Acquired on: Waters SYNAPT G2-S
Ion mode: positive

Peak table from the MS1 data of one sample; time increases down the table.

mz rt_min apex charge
221.079 2.48 3.2e3 -
262.107 2.48 2.3e3 -
179.107 2.48 2.2e3 -
469.204 2.48 2.1e3 -
209.154 2.48 2.0e3 -
463.177 2.48 1.9e3 -
237.111 2.48 1.4e3 -
425.177 2.54 6.2e3 -
139.076 2.54 4.9e3 -
285.131 2.54 4.4e3 -
233.080 2.54 4.3e3 -
355.136 2.54 3.8e3 -
456.244 2.54 3.7e3 -
581.241 2.54 3.4e3 -
356.192 2.54 3.3e3 -
439.217 2.54 2.8e3 -
437.178 2.54 2.6e3 -
430.228 2.54 2.3e3 -
475.177 2.54 1.7e3 -
219.101 2.54 1.4e3 -
297.131 2.54 1.2e3 -
269.136 2.62 5.5e3 -
399.222 2.62 4.8e3 -
611.287 2.62 4.6e3 -
161.060 2.62 4.2e3 -
277.107 2.62 4.2e3 -
233.117 2.62 3.6e3 -
507.203 2.62 2.7e3 -
475.325 2.62 1.8e3 -
453.343 2.62 1.8e3 -
283.152 2.62 1.5e3 -
263.127 2.62 1.4e3 -
377.121 2.62 1.3e3 -
235.131 2.68 6.5e3 -
400.218 2.68 6.3e3 1
135.117 2.68 6.1e3 -
236.092 2.68 5.9e3 -
107.086 2.68 5.1e3 -
247.094 2.68 4.5e3 -
104.071 2.68 4.3e3 -
121.102 2.68 3.9e3 -
365.121 2.68 3.6e3 -
295.152 2.68 3.0e3 -
131.086 2.68 2.8e3 -
309.131 2.68 2.8e3 -
125.060 2.68 2.0e3 -
174.055 2.68 1.9e3 -
565.243 2.68 1.3e3 -
194.118 2.68 1.1e3 -
311.170 2.68 1.0e3 -
273.112 2.68 9.7e2 -
111.045 2.68 8.4e2 -
242.081 2.76 5.8e3 -
471.221 2.76 4.7e3 -
483.242 2.76 4.0e3 -
435.183 2.76 4.0e3 -
373.146 2.76 3.4e3 -
655.313 2.76 2.6e3 -
329.214 2.76 2.5e3 -
443.188 2.76 2.2e3 -
346.132 2.76 1.7e3 -
163.112 2.76 1.7e3 -
650.356 2.76 1.4e3 -
451.157 2.76 1.1e3 -
168.102 2.76 9.9e2 -
163.007 2.82 6.3e3 -
519.204 2.82 2.5e3 -
193.122 2.82 2.4e3 -
220.005 2.82 1.9e3 -
175.112 2.82 1.5e3 -
161.133 2.82 1.5e3 -
455.188 2.82 1.2e3 -
121.066 2.90 6.4e3 -
175.076 2.90 4.7e3 -
443.248 2.90 4.0e3 -
159.117 2.90 3.4e3 -
203.070 2.90 3.1e3 -
133.065 2.90 3.0e3 -
207.138 2.90 3.0e3 -
201.164 2.90 2.9e3 -
145.065 2.90 2.9e3 -
129.070 2.90 2.3e3 -
217.122 2.90 1.3e3 -
170.997 2.90 1.1e3 -
157.101 2.90 9.4e2 -
306.136 2.90 9.1e2 -
186.113 2.96 3.3e3 -
229.120 2.96 2.4e3 -
565.210 2.96 1.8e3 -
413.204 2.96 1.3e3 -
126.092 2.96 1.1e3 -
166.086 3.02 5.8e3 -
307.115 3.02 5.1e3 -
213.111 3.02 4.1e3 -
479.209 3.02 3.9e3 -
551.230 3.02 3.3e3 -
669.293 3.02 2.3e3 -
609.273 3.02 1.1e3 -
427.193 3.10 4.6e3 -
699.340 3.10 4.4e3 -
453.208 3.10 4.3e3 -
271.152 3.10 3.4e3 1
258.151 3.10 2.7e3 -
407.094 3.10 2.4e3 -
694.383 3.10 2.2e3 -
219.174 3.10 2.0e3 -
217.106 3.10 1.7e3 -
267.157 3.10 1.7e3 -
395.204 3.10 1.2e3 -
653.298 3.10 1.0e3 -
123.081 3.16 5.5e3 -
435.220 3.16 4.8e3 -
207.101 3.16 4.6e3 -
223.095 3.16 3.6e3 -
713.320 3.16 3.2e3 -
235.096 3.16 2.8e3 -
237.170 3.16 2.6e3 -
424.229 3.16 2.5e3 -
590.301 3.16 2.3e3 -
253.142 3.16 2.1e3 -
357.151 3.16 1.6e3 -
307.152 3.16 1.4e3 -
123.117 3.16 1.4e3 -
173.080 3.16 1.4e3 -
203.179 3.16 9.6e2 -
549.217 3.16 9.1e2 -
343.173 3.16 7.6e2 -
241.105 3.24 6.1e3 -
595.256 3.24 5.5e3 1
291.131 3.24 4.9e3 -
445.167 3.24 4.5e3 1
563.230 3.24 4.3e3 -
269.149 3.24 3.7e3 -
421.147 3.24 2.8e3 -
302.141 3.24 2.8e3 -
469.169 3.24 2.8e3 -
243.121 3.24 2.7e3 -
252.125 3.24 2.5e3 -
263.091 3.24 2.4e3 -
295.188 3.24 2.4e3 -
442.209 3.24 1.8e3 -
491.173 3.24 1.8e3 -
411.164 3.24 1.6e3 -
467.189 3.24 1.3e3 -
296.154 3.24 1.2e3 -
245.081 3.24 1.1e3 -
323.158 3.24 1.0e3 -
317.193 3.24 9.4e2 -
163.076 3.30 6.1e3 -
265.143 3.30 4.1e3 -
481.218 3.30 3.3e3 -
609.236 3.30 1.6e3 -
219.063 3.30 8.9e2 -
611.233 3.30 8.0e2 -
353.193 3.30 6.8e2 -
387.162 3.38 5.6e3 -
213.112 3.38 4.7e3 -
743.366 3.38 4.2e3 1
201.128 3.38 3.9e3 -
738.410 3.38 2.5e3 -
241.141 3.38 2.4e3 -
219.138 3.38 2.2e3 -
173.133 3.38 1.9e3 -
454.227 3.38 1.6e3 -
429.174 3.38 1.6e3 -
217.085 3.38 9.1e2 -
203.144 3.38 7.4e2 -
457.233 3.44 5.6e3 2
130.066 3.44 3.8e3 -
446.242 3.44 3.7e3 2
287.147 3.44 3.6e3 -
757.344 3.44 2.2e3 -
383.177 3.44 2.1e3 -
435.251 3.44 1.8e3 -
293.173 3.44 1.4e3 -
454.213 3.44 1.4e3 -
505.167 3.44 1.3e3 -
752.390 3.44 1.2e3 -
333.132 3.44 7.6e2 -
165.091 3.50 3.8e3 -
473.198 3.50 3.5e3 -
427.158 3.50 3.5e3 -
259.097 3.50 2.0e3 -
464.222 3.50 1.8e3 -
439.217 3.50 1.1e3 -
453.232 3.50 1.1e3 -
593.239 3.50 8.1e2 -
484.238 3.58 4.3e3 1
423.164 3.58 3.5e3 -
409.147 3.58 3.0e3 -
107.050 3.58 2.9e3 -
634.327 3.58 2.8e3 -
161.060 3.58 2.7e3 -
409.184 3.58 1.8e3 -
447.197 3.58 1.8e3 -
413.266 3.58 1.7e3 -
141.959 3.58 1.6e3 -
234.083 3.58 1.3e3 -
617.298 3.58 8.8e2 -
353.122 3.58 7.3e2 -
347.157 3.64 6.2e3 -
235.169 3.64 5.7e3 -
468.254 3.64 5.5e3 2
332.243 3.64 5.2e3 -
451.193 3.64 5.2e3 1
411.199 3.64 4.8e3 -
135.081 3.64 4.7e3 -
253.180 3.64 4.6e3 -
787.392 3.64 3.9e3 1
455.225 3.64 3.7e3 -
136.076 3.64 3.6e3 -
330.137 3.64 3.1e3 -
405.191 3.64 2.8e3 2
239.126 3.64 2.6e3 -
457.263 3.64 2.5e3 2
653.262 3.64 2.1e3 -
309.167 3.64 1.9e3 -
339.142 3.64 1.6e3 -
782.437 3.64 1.5e3 -
233.154 3.64 1.3e3 -
331.173 3.64 1.1e3 -
139.076 3.64 1.1e3 -
125.097 3.64 1.1e3 -
413.183 3.64 9.4e2 -
321.132 3.64 5.4e2 -
257.136 3.72 5.6e3 -
191.106 3.72 3.6e3 -
367.137 3.72 3.2e3 1
476.768 3.72 2.0e3 -
487.231 3.72 1.8e3 -
465.777 3.72 1.8e3 -
305.136 3.72 1.2e3 -
399.223 3.72 1.1e3 -
283.152 3.72 1.0e3 -
261.111 3.72 9.9e2 -
466.177 3.72 7.1e2 -
653.273 3.78 5.2e3 -
379.099 3.78 5.0e3 -
365.120 3.78 3.3e3 -
255.120 3.78 2.7e3 -
535.200 3.78 2.6e3 1
394.197 3.78 2.5e3 -
469.196 3.78 2.3e3 -
801.369 3.78 1.5e3 -
475.243 3.78 1.1e3 -
424.166 3.78 8.0e2 -
530.243 3.78 7.6e2 -
469.204 3.86 3.0e3 -
471.219 3.86 2.9e3 -
349.089 3.86 2.7e3 -
412.181 3.86 2.5e3 -
486.236 3.86 1.9e3 -
326.196 3.86 1.8e3 -
209.154 3.86 1.5e3 -
371.227 3.86 1.3e3 -
593.277 3.92 6.1e3 -
249.112 3.92 3.7e3 -
450.202 3.92 3.3e3 -
307.116 3.92 3.2e3 -
465.173 3.92 2.9e3 -
161.097 3.92 2.4e3 -
153.055 3.92 1.6e3 -
325.125 3.92 7.7e2 -
335.146 3.92 6.1e2 -
117.960 3.92 5.3e2 -
683.308 3.98 5.7e3 1
167.107 3.98 5.4e3 -
269.136 3.98 4.4e3 -
313.162 3.98 4.0e3 -
343.138 3.98 3.1e3 -
479.277 3.98 2.9e3 2
165.055 3.98 2.6e3 -
678.353 3.98 2.2e3 1
183.101 3.98 2.1e3 -
487.790 3.98 1.7e3 2
498.252 3.98 1.7e3 2
637.266 3.98 9.4e2 -
258.139 3.98 7.8e2 -
379.137 3.98 6.0e2 -
238.165 3.98 6.0e2 -
289.142 3.98 4.7e2 -
137.060 4.06 5.9e3 -
490.268 4.06 5.8e3 2
427.203 4.06 3.7e3 2
407.133 4.06 3.6e3 -
443.154 4.06 3.1e3 -
498.780 4.06 3.0e3 2
189.091 4.06 2.8e3 -
831.417 4.06 2.3e3 -
423.127 4.06 1.8e3 -
405.116 4.06 1.6e3 -
199.181 4.06 1.3e3 -
826.464 4.06 1.1e3 -
279.121 4.06 1.0e3 -
271.115 4.06 7.9e2 -
425.177 4.12 4.1e3 -
191.143 4.12 2.7e3 -
173.133 4.12 2.0e3 -
411.196 4.12 1.8e3 -
697.287 4.12 1.8e3 -
530.263 4.12 9.6e2 -
305.158 4.12 4.4e2 -
508.249 4.20 2.3e3 2
399.163 4.20 2.3e3 -
347.203 4.20 1.3e3 -
497.258 4.20 1.2e3 -
519.240 4.20 1.1e3 -
289.105 4.20 8.2e2 -
692.332 4.20 6.5e2 -
265.105 4.26 4.8e3 1
358.222 4.26 3.0e3 -
393.190 4.26 9.8e2 -
845.397 4.26 9.2e2 -
435.194 4.26 8.8e2 -
434.695 4.26 6.5e2 -
161.060 4.34 6.0e3 -
434.196 4.34 4.1e3 -
548.270 4.34 3.1e3 -
133.065 4.34 2.7e3 -
211.094 4.34 2.4e3 -
215.128 4.34 2.2e3 -
574.270 4.34 1.5e3 -
182.058 4.34 1.5e3 -
520.261 4.34 7.8e2 -
455.208 4.34 6.4e2 -
136.932 4.34 5.5e2 -
365.194 4.34 4.9e2 -
328.212 4.40 6.4e3 -
512.281 4.40 6.3e3 2
579.225 4.40 3.4e3 1
501.290 4.40 3.1e3 2
409.148 4.40 3.0e3 1
409.183 4.40 2.3e3 -
531.259 4.40 2.1e3 -
509.801 4.40 1.5e3 -
542.806 4.40 1.3e3 2
455.190 4.40 8.4e2 -
520.794 4.45 3.3e3 2
449.217 4.45 3.2e3 2
180.102 4.45 3.1e3 -
355.173 4.45 3.0e3 -
327.169 4.45 3.0e3 -
397.146 4.45 2.9e3 -
722.380 4.45 2.2e3 -
438.226 4.45 1.4e3 -
520.268 4.45 9.5e2 -
375.162 4.45 9.2e2 -
239.163 4.45 6.2e2 -
743.314 4.45 5.9e2 -
143.959 4.45 4.2e2 -
267.121 4.53 6.4e3 -
727.335 4.53 5.0e3 1
273.170 4.53 4.8e3 -
353.160 4.53 3.9e3 -
245.154 4.53 2.9e3 -
413.142 4.53 1.7e3 -
283.096 4.53 1.5e3 -
705.353 4.53 7.0e2 -
219.138 4.59 6.6e3 -
123.081 4.59 5.1e3 -
223.133 4.59 5.1e3 -
165.128 4.59 5.0e3 -
163.112 4.59 4.6e3 -
263.068 4.59 4.3e3 -
171.081 4.59 4.1e3 -
202.068 4.59 3.7e3 -
172.976 4.59 3.6e3 -
145.102 4.59 3.4e3 -
201.128 4.59 3.4e3 -
159.117 4.59 3.4e3 -
205.122 4.59 3.1e3 -
147.117 4.59 3.1e3 -
143.086 4.59 3.0e3 -
177.128 4.59 2.9e3 -
131.086 4.59 2.8e3 -
132.081 4.59 2.6e3 -
199.022 4.59 2.6e3 -
235.096 4.59 2.5e3 -
109.102 4.59 2.5e3 -
119.086 4.59 2.5e3 -
181.123 4.59 2.2e3 -
128.063 4.59 2.2e3 -
187.112 4.59 2.2e3 -
183.117 4.59 2.1e3 -
175.112 4.59 2.0e3 -
189.128 4.59 2.0e3 -
157.102 4.59 1.9e3 -
159.081 4.59 1.9e3 -
337.162 4.59 1.6e3 -
351.141 4.59 1.5e3 -
171.119 4.59 1.5e3 -
141.070 4.59 1.4e3 -
281.137 4.59 1.4e3 -
173.096 4.59 1.3e3 -
325.162 4.59 1.0e3 -
203.143 4.59 9.9e2 -
149.133 4.67 4.1e3 -
253.142 4.67 4.0e3 -
223.073 4.67 4.0e3 -
469.204 4.67 3.0e3 -
